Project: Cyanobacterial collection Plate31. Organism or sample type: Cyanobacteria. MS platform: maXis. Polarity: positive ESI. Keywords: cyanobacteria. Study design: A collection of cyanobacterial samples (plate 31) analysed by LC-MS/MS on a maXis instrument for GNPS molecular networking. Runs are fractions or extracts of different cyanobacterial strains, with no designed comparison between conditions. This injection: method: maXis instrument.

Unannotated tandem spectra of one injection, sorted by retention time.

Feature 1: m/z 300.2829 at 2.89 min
peaks = [(66.092, 77), (82.023, 86), (132.077, 73), (140.145, 220), (149.966, 71), (162.976, 128), (165.163, 74), (171.127, 91), (203.256, 76), (216.963, 74), (240.017, 83), (257.246, 88), (260.172, 73), (263.736, 79), (275.192, 116), (292.355, 101), (298.105, 80), (300.279, 999)]

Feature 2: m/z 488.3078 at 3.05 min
peaks = [(167.095, 232), (197.008, 188), (238.180, 217), (269.098, 198), (299.114, 208), (314.857, 352), (317.054, 261), (338.255, 198), (360.948, 227), (385.127, 217), (395.260, 338), (409.251, 227), (413.263, 999), (414.272, 241), (452.288, 203), (470.286, 560), (471.296, 323), (476.292, 222)]

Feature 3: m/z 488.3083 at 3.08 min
peaks = [(173.088, 257), (226.172, 257), (241.292, 300), (314.200, 257), (315.344, 229), (320.255, 278), (413.263, 628), (414.109, 240), (414.257, 393), (422.163, 235), (431.279, 322), (432.278, 257), (443.703, 240), (454.199, 262), (470.269, 371), (470.297, 999), (471.284, 458), (471.332, 240)]

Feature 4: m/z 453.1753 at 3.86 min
peaks = [(82.023, 26), (135.100, 27), (136.164, 28), (157.979, 27), (179.203, 24), (223.892, 26), (234.052, 25), (235.132, 30), (235.159, 26), (238.731, 28), (239.162, 999), (240.165, 128), (251.038, 30), (257.170, 44), (318.896, 29), (439.985, 31), (451.275, 28), (453.170, 166)]

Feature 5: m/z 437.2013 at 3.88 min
peaks = [(107.966, 384), (156.950, 333), (166.050, 505), (222.913, 535), (239.162, 999), (243.092, 454), (257.145, 444), (258.113, 404), (303.110, 373), (310.262, 414), (325.879, 414), (344.866, 353), (383.232, 464), (416.105, 363), (435.305, 363)]

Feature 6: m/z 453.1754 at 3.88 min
peaks = [(69.887, 50), (84.866, 71), (181.976, 70), (197.171, 50), (231.974, 50), (239.163, 999), (240.166, 115), (294.770, 73), (323.211, 60), (329.973, 72), (331.888, 54), (348.858, 53), (352.891, 49), (371.011, 48), (383.052, 51), (396.006, 53), (438.196, 53), (451.172, 49)]

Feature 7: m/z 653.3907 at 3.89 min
peaks = [(135.056, 27), (259.089, 22), (288.926, 21), (333.900, 20), (394.104, 28), (414.442, 25), (415.862, 22), (431.365, 23), (437.193, 999), (437.820, 27), (438.197, 255), (439.194, 101), (442.280, 21), (466.175, 20), (497.676, 20), (637.807, 25), (645.247, 23), (650.952, 26)]

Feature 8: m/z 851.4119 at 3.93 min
peaks = [(226.951, 63), (269.996, 68), (297.169, 64), (322.184, 64), (331.369, 68), (394.894, 64), (405.836, 74), (419.379, 69), (437.194, 999), (438.198, 256), (440.196, 64), (453.164, 74), (454.177, 69), (455.179, 68), (516.208, 64), (518.951, 74), (632.875, 94), (763.781, 86)]

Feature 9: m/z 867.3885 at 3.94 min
peaks = [(248.989, 74), (288.911, 56), (345.871, 55), (411.917, 55), (437.180, 94), (453.165, 999), (454.173, 245), (455.162, 194), (456.159, 64), (589.075, 65), (594.890, 59), (636.294, 78), (751.248, 54), (772.208, 59), (776.706, 54), (784.351, 64), (787.392, 72), (818.794, 59)]

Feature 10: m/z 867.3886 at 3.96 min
peaks = [(313.961, 54), (339.684, 54), (368.271, 74), (393.294, 54), (438.203, 54), (449.862, 67), (453.167, 999), (454.168, 319), (455.172, 280), (489.755, 67), (593.285, 65), (602.995, 63), (637.394, 60), (651.962, 60), (653.111, 56), (696.418, 56), (701.464, 57), (765.988, 57)]

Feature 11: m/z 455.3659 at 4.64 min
peaks = [(87.038, 85), (142.937, 74), (149.029, 95), (159.929, 84), (200.206, 80), (211.067, 101), (222.183, 230), (223.088, 78), (256.168, 999), (257.106, 74), (257.146, 89), (258.087, 82), (258.145, 70), (259.169, 142), (319.003, 80), (335.928, 74), (396.159, 106), (453.186, 99)]

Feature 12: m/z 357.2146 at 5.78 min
peaks = [(111.026, 500), (115.059, 533), (119.092, 599), (125.053, 621), (129.077, 544), (131.085, 511), (135.056, 999), (137.043, 466), (164.114, 466), (166.063, 866), (181.099, 455), (232.924, 544), (247.159, 455), (264.787, 599), (299.197, 577), (316.767, 633), (328.202, 500), (355.220, 488)]

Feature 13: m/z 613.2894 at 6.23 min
peaks = [(96.945, 22), (116.013, 27), (148.117, 32), (175.996, 24), (226.958, 23), (286.239, 29), (296.813, 23), (299.194, 38), (301.141, 227), (302.140, 112), (310.792, 27), (335.047, 23), (335.127, 999), (335.179, 24), (336.129, 269), (336.252, 42), (337.129, 78), (476.871, 25)]

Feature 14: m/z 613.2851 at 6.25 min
peaks = [(60.952, 40), (232.295, 37), (235.082, 37), (245.079, 48), (261.748, 40), (299.198, 58), (301.142, 531), (302.148, 130), (303.143, 36), (317.206, 41), (332.192, 40), (335.123, 999), (335.199, 40), (336.125, 261), (336.220, 36), (337.135, 112), (434.910, 39), (591.159, 41)]

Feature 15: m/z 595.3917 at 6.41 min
peaks = [(107.969, 724), (127.033, 551), (155.007, 632), (163.111, 620), (185.066, 563), (215.094, 793), (218.084, 528), (287.166, 517), (301.143, 999), (316.191, 528), (319.177, 551), (385.280, 505), (398.856, 528), (469.246, 884), (509.280, 873), (510.276, 666), (512.823, 505), (552.133, 597)]

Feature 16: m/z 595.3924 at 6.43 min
peaks = [(141.056, 591), (268.100, 565), (271.144, 539), (301.148, 500), (313.217, 578), (317.107, 578), (319.158, 552), (367.123, 486), (371.165, 999), (425.840, 460), (427.830, 526), (437.221, 591), (492.459, 697), (509.276, 512), (513.909, 473), (561.963, 486), (570.326, 500), (573.996, 486)]

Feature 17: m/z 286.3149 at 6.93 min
peaks = [(45.003, 581), (111.115, 999), (112.123, 488), (131.089, 476), (163.157, 662), (187.157, 534), (191.186, 523), (199.159, 383), (235.800, 627), (241.061, 406), (247.250, 581), (265.056, 418), (268.289, 430), (281.758, 418), (284.218, 511), (284.295, 418), (284.325, 500)]

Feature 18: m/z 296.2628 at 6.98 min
peaks = [(96.089, 89), (99.984, 91), (125.062, 93), (125.097, 72), (126.092, 86), (139.023, 89), (142.088, 355), (143.098, 84), (143.115, 89), (168.170, 82), (173.140, 77), (187.794, 84), (191.822, 89), (201.162, 114), (215.152, 84), (242.193, 77), (251.072, 101), (296.259, 999)]

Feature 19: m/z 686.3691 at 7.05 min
peaks = [(158.966, 69), (169.037, 69), (226.951, 65), (306.884, 82), (318.239, 999), (319.238, 205), (320.249, 69), (321.345, 65), (389.223, 116), (390.260, 72), (391.100, 269), (392.110, 85), (393.153, 65), (394.245, 78), (396.108, 69), (570.842, 66), (603.732, 69), (638.861, 66)]

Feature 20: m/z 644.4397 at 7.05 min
peaks = [(158.961, 118), (277.161, 78), (318.239, 999), (319.245, 205), (319.354, 84), (320.254, 158), (329.281, 80), (339.035, 87), (346.218, 97), (347.219, 277), (348.269, 77), (349.177, 591), (350.174, 210), (351.172, 75), (353.195, 77), (414.826, 90), (587.013, 92), (642.437, 103)]

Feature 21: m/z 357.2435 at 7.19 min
peaks = [(48.035, 408), (97.114, 416), (110.145, 458), (111.118, 466), (112.024, 375), (120.083, 375), (129.068, 366), (131.088, 391), (152.051, 999), (161.051, 450), (183.952, 383), (269.150, 425), (281.197, 383), (310.003, 408), (316.852, 458), (326.202, 516), (355.254, 375), (355.282, 466)]

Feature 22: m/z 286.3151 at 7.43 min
peaks = [(54.995, 61), (111.120, 63), (113.084, 54), (120.093, 61), (121.105, 61), (130.074, 58), (151.148, 54), (159.127, 75), (178.942, 66), (209.157, 58), (211.214, 62), (246.802, 55), (256.054, 67), (257.234, 58), (267.309, 69), (268.302, 62), (284.328, 139), (286.311, 999)]

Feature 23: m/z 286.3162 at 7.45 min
peaks = [(56.029, 398), (109.102, 368), (143.088, 437), (147.116, 407), (172.110, 368), (184.111, 427), (187.088, 524), (194.114, 378), (207.173, 456), (213.125, 349), (227.176, 398), (228.086, 398), (231.980, 349), (241.104, 359), (245.194, 339), (253.215, 417), (258.899, 368), (284.326, 999)]

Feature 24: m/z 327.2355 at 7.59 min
peaks = [(102.998, 318), (119.098, 306), (156.950, 261), (185.025, 324), (190.999, 295), (197.089, 244), (203.205, 238), (215.123, 295), (227.236, 210), (286.316, 227), (293.200, 273), (294.028, 256), (304.036, 238), (317.090, 238), (322.939, 341), (324.203, 329), (325.160, 221), (325.219, 999)]

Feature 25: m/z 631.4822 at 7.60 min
peaks = [(74.074, 45), (113.037, 43), (113.061, 48), (169.105, 44), (170.191, 45), (226.954, 86), (271.175, 42), (325.202, 84), (327.231, 999), (327.278, 46), (328.233, 405), (329.237, 81), (331.221, 128), (382.861, 55), (542.809, 43), (561.157, 45), (582.875, 42), (629.461, 43)]

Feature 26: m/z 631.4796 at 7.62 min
peaks = [(158.969, 59), (189.015, 55), (209.114, 61), (235.104, 57), (266.159, 53), (271.202, 59), (292.934, 52), (325.216, 110), (327.112, 51), (327.230, 999), (328.234, 364), (329.178, 77), (329.245, 54), (331.222, 201), (463.091, 55), (519.365, 62), (622.033, 53), (629.447, 79)]

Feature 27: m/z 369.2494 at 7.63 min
peaks = [(85.968, 58), (100.860, 72), (120.989, 63), (133.104, 65), (145.103, 69), (154.084, 62), (193.228, 62), (261.079, 58), (285.139, 115), (313.209, 61), (322.274, 70), (325.212, 111), (326.215, 106), (327.230, 999), (328.228, 333), (345.237, 129), (353.228, 62), (367.230, 61)]

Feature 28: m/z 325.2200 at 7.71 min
peaks = [(117.051, 421), (142.081, 413), (157.850, 421), (172.105, 330), (193.826, 297), (199.152, 339), (225.103, 413), (230.177, 330), (237.994, 363), (265.218, 305), (286.323, 297), (287.308, 314), (289.095, 347), (297.115, 322), (317.207, 314), (323.225, 999)]

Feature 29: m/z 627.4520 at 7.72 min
peaks = [(110.879, 61), (184.788, 64), (264.133, 60), (275.133, 61), (277.180, 133), (289.139, 95), (295.954, 56), (320.227, 58), (323.220, 360), (324.218, 90), (325.213, 999), (326.214, 314), (327.232, 192), (342.774, 63), (343.229, 263), (344.223, 103), (390.274, 64), (492.862, 69)]

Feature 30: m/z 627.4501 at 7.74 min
peaks = [(110.061, 49), (164.088, 63), (181.914, 51), (229.157, 51), (278.174, 49), (323.219, 316), (324.222, 145), (325.170, 55), (325.213, 999), (325.274, 46), (326.214, 221), (326.281, 50), (327.226, 203), (328.101, 59), (343.224, 139), (344.229, 72), (445.701, 54), (627.443, 160)]

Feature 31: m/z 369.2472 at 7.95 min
peaks = [(74.930, 74), (127.143, 61), (134.100, 74), (139.024, 67), (155.188, 91), (213.155, 67), (302.702, 67), (309.219, 497), (310.223, 368), (311.207, 74), (313.178, 63), (325.238, 63), (326.206, 70), (327.231, 999), (328.237, 259), (345.238, 195), (365.037, 74), (367.241, 177)]

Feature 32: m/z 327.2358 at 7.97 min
peaks = [(110.888, 406), (158.167, 468), (161.130, 395), (173.136, 416), (221.193, 385), (241.191, 406), (249.175, 572), (258.878, 458), (268.212, 395), (268.283, 458), (311.245, 437), (325.104, 448), (325.150, 385), (325.220, 999)]

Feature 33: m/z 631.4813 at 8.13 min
peaks = [(100.986, 16), (105.044, 16), (158.964, 23), (226.946, 58), (259.249, 19), (266.071, 15), (325.217, 21), (326.400, 20), (327.230, 999), (328.232, 259), (329.233, 19), (333.242, 23), (334.232, 18), (338.106, 15), (345.243, 117), (346.244, 30), (362.927, 20), (563.162, 15)]

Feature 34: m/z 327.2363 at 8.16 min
peaks = [(121.098, 791), (139.047, 942), (151.153, 773), (153.164, 754), (199.907, 923), (207.982, 942), (221.030, 773), (229.823, 848), (234.210, 942), (250.763, 810), (265.110, 773), (267.272, 773), (279.221, 754), (280.153, 999), (280.249, 773), (286.299, 754), (294.814, 961), (312.270, 886)]

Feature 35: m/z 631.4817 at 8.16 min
peaks = [(226.954, 12), (311.216, 10), (325.208, 12), (325.268, 12), (327.229, 999), (327.301, 13), (327.655, 10), (328.232, 233), (329.237, 28), (333.242, 15), (345.241, 134), (346.241, 28)]

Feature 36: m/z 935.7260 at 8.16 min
peaks = [(173.135, 18), (174.797, 18), (186.990, 17), (218.881, 18), (226.950, 20), (250.754, 22), (273.188, 19), (321.885, 18), (326.978, 20), (327.230, 999), (328.232, 290), (329.238, 44), (345.238, 115), (346.244, 65), (631.469, 553), (632.474, 257), (633.470, 83), (635.486, 18)]

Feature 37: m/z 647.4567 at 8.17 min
peaks = [(97.066, 67), (100.992, 67), (133.097, 78), (149.020, 78), (215.140, 81), (226.954, 71), (286.312, 74), (315.999, 69), (333.235, 117), (343.204, 999), (344.157, 97), (344.203, 324), (345.214, 210), (346.200, 71), (395.915, 75), (497.466, 69), (588.491, 71), (600.788, 72)]

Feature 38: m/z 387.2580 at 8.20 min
peaks = [(149.002, 288), (159.112, 269), (193.059, 333), (227.143, 243), (229.145, 307), (259.165, 359), (272.001, 237), (273.020, 327), (287.158, 442), (288.012, 256), (327.227, 999), (328.234, 442), (328.277, 275), (329.231, 288), (330.330, 269), (331.152, 269), (348.132, 250), (368.385, 557)]

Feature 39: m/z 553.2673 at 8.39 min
peaks = [(111.143, 835), (128.951, 636), (172.105, 727), (202.970, 745), (209.993, 672), (231.110, 763), (233.155, 799), (259.095, 690), (327.224, 690), (338.326, 999), (419.188, 908), (420.196, 908), (502.666, 745), (504.815, 636), (518.817, 763), (523.374, 799), (534.285, 781)]

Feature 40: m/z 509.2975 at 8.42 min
peaks = [(107.962, 681), (125.088, 756), (128.962, 711), (158.967, 772), (171.034, 756), (209.134, 726), (225.093, 681), (245.940, 772), (271.100, 742), (275.086, 666), (309.807, 772), (326.896, 651), (351.226, 651), (397.154, 832), (437.296, 696), (467.521, 681), (479.321, 726), (506.335, 999)]

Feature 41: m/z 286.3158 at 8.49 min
peaks = [(105.070, 48), (156.139, 62), (173.122, 61), (175.144, 52), (185.109, 58), (187.146, 49), (201.176, 58), (212.121, 49), (228.245, 52), (244.089, 59), (246.196, 46), (284.296, 119), (286.312, 999)]

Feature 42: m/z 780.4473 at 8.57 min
peaks = [(100.076, 76), (156.139, 119), (157.140, 73), (184.071, 154), (226.943, 90), (233.184, 73), (262.844, 82), (346.275, 74), (399.211, 999), (400.211, 904), (401.211, 594), (402.209, 282), (403.214, 176), (418.256, 77), (468.972, 85), (475.811, 74), (681.386, 79), (758.528, 79)]

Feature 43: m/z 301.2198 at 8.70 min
peaks = [(110.980, 744), (116.984, 725), (123.120, 744), (172.087, 842), (182.097, 784), (186.857, 862), (188.026, 940), (211.102, 940), (216.851, 803), (223.823, 803), (225.763, 705), (228.188, 725), (257.221, 999), (266.204, 882), (274.173, 803), (283.736, 940), (299.153, 862), (299.201, 803)]

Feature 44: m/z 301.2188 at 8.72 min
peaks = [(96.093, 352), (97.102, 338), (160.148, 374), (165.092, 359), (167.069, 503), (172.126, 424), (181.081, 352), (181.850, 309), (182.094, 539), (182.124, 302), (240.229, 496), (257.242, 827), (258.106, 331), (258.252, 999), (263.138, 331), (289.859, 352), (298.262, 309), (299.202, 374)]

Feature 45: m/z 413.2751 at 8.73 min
peaks = [(164.877, 253), (165.031, 230), (221.066, 220), (227.188, 253), (285.155, 236), (295.197, 291), (301.211, 373), (331.215, 253), (334.147, 241), (351.263, 220), (353.243, 999), (354.252, 384), (354.283, 230), (373.203, 340), (375.213, 220), (410.279, 263), (411.252, 763), (411.308, 247)]

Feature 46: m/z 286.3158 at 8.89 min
peaks = [(62.966, 80), (99.928, 57), (128.104, 73), (168.957, 96), (173.150, 60), (177.918, 90), (220.935, 54), (230.188, 64), (235.295, 66), (246.017, 60), (249.192, 96), (250.826, 54), (262.137, 87), (268.303, 113), (278.908, 89), (283.731, 57), (284.293, 999)]

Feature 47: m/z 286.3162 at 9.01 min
peaks = [(131.084, 80), (137.097, 83), (145.093, 59), (163.165, 59), (189.175, 75), (236.893, 64), (249.927, 91), (256.080, 75), (259.246, 72), (261.279, 62), (268.296, 102), (281.204, 61), (284.125, 64), (284.236, 62), (284.292, 88), (284.335, 51), (286.312, 999)]

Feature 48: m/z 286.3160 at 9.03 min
peaks = [(62.998, 452), (79.991, 463), (85.892, 547), (126.139, 379), (157.103, 484), (191.048, 379), (195.116, 368), (204.922, 442), (206.100, 379), (223.103, 505), (252.152, 431), (268.263, 526), (268.306, 399), (269.297, 641), (284.285, 368), (284.331, 999)]

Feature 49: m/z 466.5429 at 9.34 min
peaks = [(128.998, 350), (152.824, 358), (214.256, 383), (242.286, 999), (243.281, 325), (276.931, 450), (280.206, 383), (316.218, 441), (337.152, 358), (383.172, 341), (390.846, 358), (396.029, 325), (412.422, 366), (426.311, 341), (434.246, 366), (436.131, 350), (450.224, 350), (464.360, 325)]

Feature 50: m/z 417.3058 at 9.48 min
peaks = [(93.065, 67), (105.070, 67), (109.103, 70), (113.073, 70), (119.088, 64), (123.120, 69), (147.807, 77), (160.973, 77), (209.028, 71), (227.251, 66), (239.072, 83), (297.280, 77), (332.316, 67), (348.200, 66), (357.276, 999), (358.279, 402), (359.289, 95), (388.764, 67)]

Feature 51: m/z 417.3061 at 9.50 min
peaks = [(123.113, 56), (134.820, 50), (138.182, 49), (150.088, 82), (158.972, 62), (179.902, 54), (217.174, 60), (226.955, 60), (230.201, 56), (297.266, 59), (314.247, 56), (324.390, 59), (337.770, 62), (357.277, 999), (358.278, 223), (359.286, 74), (363.726, 58), (400.363, 51)]

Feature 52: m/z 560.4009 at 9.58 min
peaks = [(164.108, 835), (203.103, 737), (209.142, 753), (213.087, 721), (221.101, 769), (224.129, 688), (241.135, 737), (282.168, 819), (288.921, 688), (310.200, 851), (354.226, 884), (382.452, 753), (388.132, 655), (459.981, 884), (465.186, 819), (465.912, 671), (523.486, 769), (526.317, 999)]

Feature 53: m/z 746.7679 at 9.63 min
peaks = [(167.038, 87), (175.956, 84), (226.953, 103), (244.169, 77), (277.189, 78), (339.207, 90), (409.243, 80), (472.892, 83), (509.334, 86), (540.855, 86), (631.910, 80), (641.494, 99), (709.377, 999), (710.379, 439), (711.366, 94), (712.358, 80), (743.288, 83), (744.270, 81)]

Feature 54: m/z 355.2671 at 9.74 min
peaks = [(98.974, 94), (105.070, 81), (189.177, 123), (195.943, 127), (264.861, 92), (288.916, 160), (295.240, 310), (296.242, 215), (306.049, 94), (313.252, 88), (313.295, 86), (323.279, 101), (326.195, 112), (331.305, 55), (333.285, 114), (352.356, 97), (353.186, 79), (355.263, 999)]

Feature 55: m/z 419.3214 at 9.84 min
peaks = [(123.121, 87), (151.001, 83), (179.122, 85), (201.228, 94), (211.069, 78), (237.176, 99), (243.088, 96), (248.913, 81), (267.086, 83), (276.069, 89), (317.077, 89), (341.218, 103), (357.270, 164), (359.289, 999), (359.343, 81), (360.291, 209), (361.289, 134), (417.288, 78)]

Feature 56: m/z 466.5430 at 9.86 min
peaks = [(55.995, 376), (119.081, 368), (142.162, 398), (152.138, 421), (158.994, 346), (184.892, 353), (193.164, 353), (214.251, 331), (239.996, 331), (242.283, 999), (282.965, 368), (285.051, 338), (321.982, 436), (360.896, 383), (399.209, 331), (406.688, 331), (411.999, 346), (453.221, 406)]

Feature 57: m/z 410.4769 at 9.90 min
peaks = [(48.034, 168), (155.968, 156), (157.095, 175), (184.880, 145), (199.776, 153), (205.955, 168), (215.249, 172), (299.160, 175), (301.127, 206), (323.223, 153), (329.254, 153), (330.245, 153), (343.139, 153), (345.765, 217), (366.243, 156), (367.375, 149), (408.320, 191), (410.471, 999)]

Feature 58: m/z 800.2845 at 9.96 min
peaks = [(101.100, 118), (181.124, 109), (233.173, 153), (281.852, 102), (324.211, 113), (353.249, 100), (362.929, 100), (399.269, 113), (413.267, 999), (414.270, 264), (512.350, 107), (533.360, 109), (538.022, 100), (591.916, 109), (757.767, 120), (762.184, 107), (783.292, 206), (783.516, 172)]

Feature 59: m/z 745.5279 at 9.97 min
peaks = [(187.135, 73), (237.159, 73), (266.181, 74), (274.193, 74), (359.257, 82), (361.252, 77), (415.270, 78), (455.304, 73), (503.827, 79), (584.935, 85), (709.379, 999), (710.388, 126), (711.363, 86), (714.493, 75), (731.095, 85), (732.527, 90), (736.713, 79), (742.743, 81)]

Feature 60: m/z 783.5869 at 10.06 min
peaks = [(223.137, 15), (226.949, 20), (243.950, 15), (268.009, 17), (273.185, 17), (281.172, 31), (301.142, 49), (302.151, 17), (393.298, 999), (394.099, 18), (394.300, 200), (395.303, 34), (413.266, 450), (414.268, 194), (415.270, 29), (451.374, 15), (621.422, 30), (746.745, 25)]
